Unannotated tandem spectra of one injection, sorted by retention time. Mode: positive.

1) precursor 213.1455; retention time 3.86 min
mz,intensity
125.092,13
143.991,14
155.980,13
157.008,14
184.958,11
185.017,14
191.106,13
202.110,18
203.045,14
213.143,100

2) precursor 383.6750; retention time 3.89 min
mz,intensity
219.090,36
236.103,27
313.138,27
336.910,30
360.676,32
368.671,52
369.176,28
369.203,29
369.676,40
374.677,100

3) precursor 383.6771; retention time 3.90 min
mz,intensity
130.065,9
158.046,10
201.090,10
217.088,10
240.076,9
294.148,9
352.167,13
369.688,10
374.673,19
383.678,100

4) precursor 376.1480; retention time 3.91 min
mz,intensity
130.062,54
142.062,11
154.022,12
188.027,12
284.125,12
286.118,12
297.120,11
319.062,12
324.144,12
376.151,100

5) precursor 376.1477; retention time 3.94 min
mz,intensity
130.063,27
152.066,4
225.053,4
229.073,5
250.893,4
325.164,5
361.115,4
364.984,6
374.160,8
376.148,100

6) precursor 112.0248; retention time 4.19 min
mz,intensity
97.007,14
106.009,13
107.933,8
112.025,100

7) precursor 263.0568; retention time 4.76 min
mz,intensity
154.928,8
169.090,8
211.209,8
212.031,10
212.945,7
225.986,7
226.992,11
231.015,9
235.991,7
263.055,100

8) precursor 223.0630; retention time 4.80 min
mz,intensity
135.921,14
149.004,15
152.967,20
156.970,13
182.940,15
183.983,13
186.010,19
189.015,13
197.977,16
223.061,100

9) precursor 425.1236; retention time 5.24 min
mz,intensity
242.868,3
250.936,3
275.003,3
310.941,5
315.968,3
395.075,46
396.083,7
403.137,6
410.109,9
425.124,100

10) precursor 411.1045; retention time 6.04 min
mz,intensity
84.955,7
261.946,16
288.910,9
292.961,9
300.002,4
359.236,7
409.242,8
411.109,100

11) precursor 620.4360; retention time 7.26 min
mz,intensity
150.066,11
155.064,11
277.219,10
278.230,10
309.187,10
530.913,10
554.168,11
594.582,10
603.412,31
620.442,100

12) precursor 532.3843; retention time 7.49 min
mz,intensity
87.039,20
89.055,22
133.083,27
165.088,27
166.095,22
209.115,24
233.190,17
277.215,23
515.358,58
532.392,100

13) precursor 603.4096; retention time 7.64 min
mz,intensity
87.039,12
133.083,33
147.076,11
177.112,17
233.191,36
234.194,16
277.218,20
321.241,25
491.281,17
603.415,100

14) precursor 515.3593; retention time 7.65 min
mz,intensity
87.041,14
89.057,15
133.085,33
177.111,28
209.115,15
221.158,17
233.187,20
277.214,23
403.254,19
515.363,100

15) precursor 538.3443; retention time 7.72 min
mz,intensity
155.066,3
156.070,3
177.129,3
259.118,5
303.138,5
413.912,3
453.865,3
465.245,3
535.378,5
538.343,100

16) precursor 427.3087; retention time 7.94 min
mz,intensity
89.055,14
121.065,13
165.078,11
177.102,15
315.181,51
316.185,20
409.243,16
412.237,14
423.263,21
427.311,100

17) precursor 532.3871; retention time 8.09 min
mz,intensity
89.055,10
121.062,25
165.094,12
177.112,8
233.190,22
277.216,15
403.236,8
515.361,44
516.365,11
532.391,100

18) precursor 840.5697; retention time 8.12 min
mz,intensity
87.041,9
89.055,11
103.056,10
133.080,28
165.087,10
233.165,10
233.191,19
278.214,9
823.544,9
840.578,100

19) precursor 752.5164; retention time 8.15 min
mz,intensity
89.057,35
121.059,5
133.083,16
147.078,5
209.118,8
233.199,20
259.211,7
277.214,9
735.466,9
752.522,100

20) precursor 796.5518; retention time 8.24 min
mz,intensity
89.056,11
131.082,7
133.086,15
147.078,18
177.113,11
233.190,10
234.197,8
274.144,8
277.219,20
796.541,100

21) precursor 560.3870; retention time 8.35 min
mz,intensity
133.087,56
150.070,71
209.118,71
233.193,48
277.220,68
288.917,60
403.238,100
447.249,71
515.357,56
542.178,51

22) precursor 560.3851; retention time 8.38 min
mz,intensity
121.058,7
133.083,16
147.078,8
177.112,18
277.211,14
447.255,9
448.266,8
515.360,10
532.381,12
560.382,100

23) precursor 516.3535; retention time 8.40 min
mz,intensity
133.083,9
165.088,9
177.113,9
277.220,10
278.222,9
359.203,14
403.233,11
404.237,10
508.849,8
516.356,100

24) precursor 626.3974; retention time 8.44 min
mz,intensity
148.075,4
199.095,5
305.141,4
331.186,7
375.206,4
391.190,5
554.300,4
623.354,4
623.438,7
626.394,100

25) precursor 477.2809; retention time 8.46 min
mz,intensity
88.043,7
199.118,7
207.103,9
279.164,7
282.184,7
326.715,7
399.042,8
428.886,8
475.352,7
477.282,100

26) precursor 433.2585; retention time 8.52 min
mz,intensity
177.111,8
209.118,3
385.986,3
404.240,4
409.735,4
415.260,8
417.495,6
430.960,4
431.250,13
433.261,100

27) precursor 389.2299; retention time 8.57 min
mz,intensity
174.988,10
342.138,7
371.225,6
372.240,6
374.097,7
387.227,44
387.712,11
389.230,100

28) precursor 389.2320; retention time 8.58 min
mz,intensity
89.055,2
227.132,3
240.117,2
349.173,3
361.240,4
365.211,7
373.197,3
387.223,20
387.724,7
389.232,100

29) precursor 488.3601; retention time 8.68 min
mz,intensity
89.056,26
121.061,14
165.088,15
177.104,13
233.192,31
277.217,24
359.208,38
471.334,90
472.343,11
488.364,100

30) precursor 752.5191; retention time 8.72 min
mz,intensity
89.056,22
121.060,7
133.085,32
165.090,18
233.188,38
272.162,7
277.216,25
685.387,7
735.479,9
752.521,100

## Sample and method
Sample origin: Citrus sinensis
Instrument: maXis 4G
Study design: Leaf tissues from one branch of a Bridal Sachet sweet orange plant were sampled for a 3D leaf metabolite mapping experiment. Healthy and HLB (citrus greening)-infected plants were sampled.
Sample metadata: extract: ethanol (100%); material: leaf
Dataset: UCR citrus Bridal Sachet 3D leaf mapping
